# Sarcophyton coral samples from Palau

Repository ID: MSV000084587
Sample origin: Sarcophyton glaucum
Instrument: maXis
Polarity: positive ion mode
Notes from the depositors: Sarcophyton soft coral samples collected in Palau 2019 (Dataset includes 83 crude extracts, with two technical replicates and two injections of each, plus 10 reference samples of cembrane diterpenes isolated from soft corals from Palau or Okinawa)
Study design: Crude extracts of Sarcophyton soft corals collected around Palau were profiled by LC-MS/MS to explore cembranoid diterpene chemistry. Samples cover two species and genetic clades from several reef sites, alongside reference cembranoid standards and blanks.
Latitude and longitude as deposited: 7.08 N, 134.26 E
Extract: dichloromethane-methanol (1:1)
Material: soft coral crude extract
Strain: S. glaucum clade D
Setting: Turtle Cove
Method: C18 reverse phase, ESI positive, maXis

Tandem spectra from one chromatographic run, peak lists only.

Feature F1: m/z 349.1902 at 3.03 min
(143.058,100)
(133.072,95)
(119.055,92)
(145.074,90)
(171.093,84)
(157.075,78)
(135.051,77)
(131.056,72)
(161.070,69)
(105.037,65)
(159.091,64)
(107.052,60)
(93.036,59)
(149.069,58)
(169.076,58)
(183.094,55)
(185.110,50)
(109.032,50)
(199.089,48)
(147.053,48)
(173.071,47)
(147.089,46)
(177.068,44)
(175.089,42)
(129.040,40)
(197.111,39)
(159.054,38)
(209.112,37)
(201.105,36)
(181.079,35)
(121.070,35)
(137.070,35)
(189.105,34)
(95.051,34)
(165.065,34)
(239.126,34)

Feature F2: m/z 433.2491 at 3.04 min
(433.250,100)
(373.225,28)
(403.203,20)
(431.195,12)
(341.198,11)
(107.053,9)
(368.172,8)
(387.163,8)
(369.169,7)
(415.234,7)
(431.228,7)
(193.030,6)
(105.036,6)
(225.107,6)
(341.165,6)
(221.064,6)
(293.084,5)
(147.090,5)
(342.212,5)
(227.126,5)
(191.017,5)
(97.033,5)
(353.160,5)
(317.160,5)
(200.016,5)
(257.092,4)
(323.118,4)
(327.146,4)
(189.027,4)
(175.088,4)
(208.101,4)
(217.069,4)
(303.086,4)
(371.168,4)
(329.196,4)
(243.115,4)

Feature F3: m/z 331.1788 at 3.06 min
(105.037,100)
(119.055,94)
(177.067,91)
(145.074,81)
(157.076,77)
(149.069,73)
(131.057,69)
(159.092,65)
(135.052,64)
(161.070,63)
(133.073,63)
(171.093,61)
(143.058,58)
(183.093,55)
(107.053,54)
(169.077,53)
(195.095,52)
(185.109,50)
(93.035,50)
(147.053,45)
(155.059,44)
(173.073,43)
(175.088,42)
(197.110,41)
(225.109,38)
(159.055,38)
(121.072,37)
(331.177,35)
(163.050,35)
(117.038,33)
(129.040,32)
(95.051,31)
(209.112,31)
(121.035,30)
(147.090,30)
(165.066,30)

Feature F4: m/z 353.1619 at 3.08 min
(353.162,100)
(107.053,4)
(105.037,4)
(133.072,4)
(147.090,4)
(119.054,4)
(93.036,4)
(121.072,4)
(159.090,3)
(183.093,3)
(135.053,3)
(131.057,3)
(173.069,3)
(169.077,3)
(145.075,3)
(157.075,3)
(173.109,3)
(149.069,3)
(161.071,2)
(147.051,2)
(95.054,2)
(143.058,2)
(175.085,2)
(117.039,2)
(199.127,2)
(189.105,2)
(171.096,2)
(177.067,2)
(95.015,2)
(163.055,2)
(191.081,2)
(120.060,2)
(91.017,1)
(211.126,1)
(195.090,1)
(137.068,1)

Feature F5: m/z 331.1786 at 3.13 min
(119.055,100)
(135.052,100)
(121.034,77)
(133.072,75)
(145.074,74)
(105.038,73)
(107.053,72)
(157.075,70)
(143.058,67)
(177.068,66)
(169.076,65)
(131.056,65)
(149.069,62)
(171.092,61)
(183.093,60)
(175.088,56)
(161.070,54)
(159.091,53)
(147.053,53)
(81.033,46)
(91.019,45)
(163.051,42)
(187.089,42)
(93.035,41)
(173.071,39)
(129.040,39)
(121.070,37)
(142.050,37)
(207.096,35)
(175.052,35)
(155.060,34)
(195.095,34)
(197.111,34)
(215.086,33)
(209.112,33)
(185.109,33)

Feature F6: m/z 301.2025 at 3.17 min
(145.074,100)
(159.091,92)
(157.075,81)
(183.094,80)
(105.037,79)
(119.055,77)
(133.072,75)
(225.145,73)
(169.077,65)
(171.093,64)
(175.088,63)
(131.056,57)
(143.058,53)
(185.110,50)
(107.052,50)
(197.111,48)
(121.072,47)
(147.089,44)
(199.127,38)
(211.127,38)
(149.069,34)
(95.051,34)
(173.109,33)
(155.058,31)
(163.087,31)
(109.033,30)
(187.125,27)
(129.041,27)
(227.161,25)
(142.051,25)
(91.019,24)
(223.128,24)
(135.088,24)
(93.036,24)
(243.154,24)
(299.186,23)

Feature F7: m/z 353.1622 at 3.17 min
(353.163,100)
(157.075,75)
(159.090,74)
(121.070,67)
(133.071,65)
(145.073,63)
(119.055,60)
(183.094,58)
(147.090,54)
(131.056,51)
(123.050,50)
(169.077,50)
(185.109,49)
(107.053,47)
(143.058,47)
(147.052,45)
(93.034,44)
(149.069,42)
(161.106,37)
(173.111,37)
(135.052,35)
(105.037,35)
(135.089,35)
(225.144,35)
(109.068,33)
(95.053,33)
(161.072,33)
(195.095,32)
(175.086,32)
(163.088,31)
(211.128,30)
(197.110,29)
(187.125,27)
(165.063,27)
(213.142,26)
(199.124,26)

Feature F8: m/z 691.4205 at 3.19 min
(357.193,100)
(359.208,47)
(355.177,33)
(358.197,21)
(341.197,18)
(313.201,15)
(375.204,13)
(313.165,12)
(356.181,8)
(360.212,8)
(355.212,7)
(342.203,6)
(361.224,5)
(373.190,5)
(353.162,4)
(314.205,3)
(343.211,3)
(354.168,3)
(376.207,3)
(343.175,3)
(327.182,3)
(371.173,3)
(339.181,2)
(356.218,2)

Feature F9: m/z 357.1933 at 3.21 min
(357.193,100)
(313.165,33)
(355.178,28)
(341.197,12)
(327.180,10)
(145.073,7)
(159.090,7)
(355.215,7)
(313.202,7)
(107.053,6)
(105.037,5)
(143.058,4)
(175.089,4)
(119.056,4)
(131.055,4)
(109.067,4)
(129.040,3)
(93.035,3)
(283.152,3)
(314.177,3)
(151.085,3)
(243.117,3)
(149.069,3)
(183.099,3)
(355.139,3)
(194.090,3)
(199.126,3)
(185.107,3)
(299.186,3)
(189.082,2)
(191.080,2)
(339.188,2)
(133.072,2)
(157.075,2)
(342.208,2)
(175.125,2)

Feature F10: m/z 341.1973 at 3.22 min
(341.198,100)
(339.184,6)
(105.037,5)
(119.056,4)
(145.074,3)
(95.050,3)
(131.056,3)
(149.067,3)
(133.072,3)
(157.075,3)
(121.073,3)
(115.022,3)
(169.075,3)
(285.207,2)
(171.092,2)
(225.145,2)
(159.055,2)
(163.051,2)
(283.196,2)
(142.048,2)
(109.071,2)
(253.056,2)
(143.058,2)
(173.036,2)
(187.127,2)
(156.068,2)
(107.057,2)
(209.115,2)
(297.132,2)
(223.129,2)
(168.069,2)
(123.048,2)
(135.088,2)
(189.074,2)
(176.129,1)
(325.213,1)

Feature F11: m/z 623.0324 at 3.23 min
(623.032,100)
(540.004,85)
(477.985,31)
(558.015,25)
(393.962,20)
(475.989,19)
(455.981,16)
(415.966,11)
(541.006,11)
(413.969,10)
(351.950,8)
(331.942,8)
(457.977,6)
(289.929,5)
(353.944,4)
(478.984,4)
(287.933,4)
(373.957,4)
(291.924,4)

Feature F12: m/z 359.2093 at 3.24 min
(359.209,100)
(357.194,49)
(341.198,17)
(313.164,6)
(157.074,4)
(133.073,3)
(169.076,3)
(119.056,3)
(191.083,3)
(105.038,3)
(91.020,3)
(143.057,3)
(161.069,2)
(145.074,2)
(147.090,2)
(171.094,2)
(107.052,2)
(342.200,2)
(183.093,2)
(327.180,2)
(197.109,2)
(131.055,2)
(185.107,2)
(159.091,2)
(93.034,2)
(211.128,1)
(109.031,1)
(163.049,1)
(148.060,1)
(299.150,1)
(121.070,1)
(173.110,1)
(149.069,1)
(213.108,1)
(135.056,1)
(137.067,1)
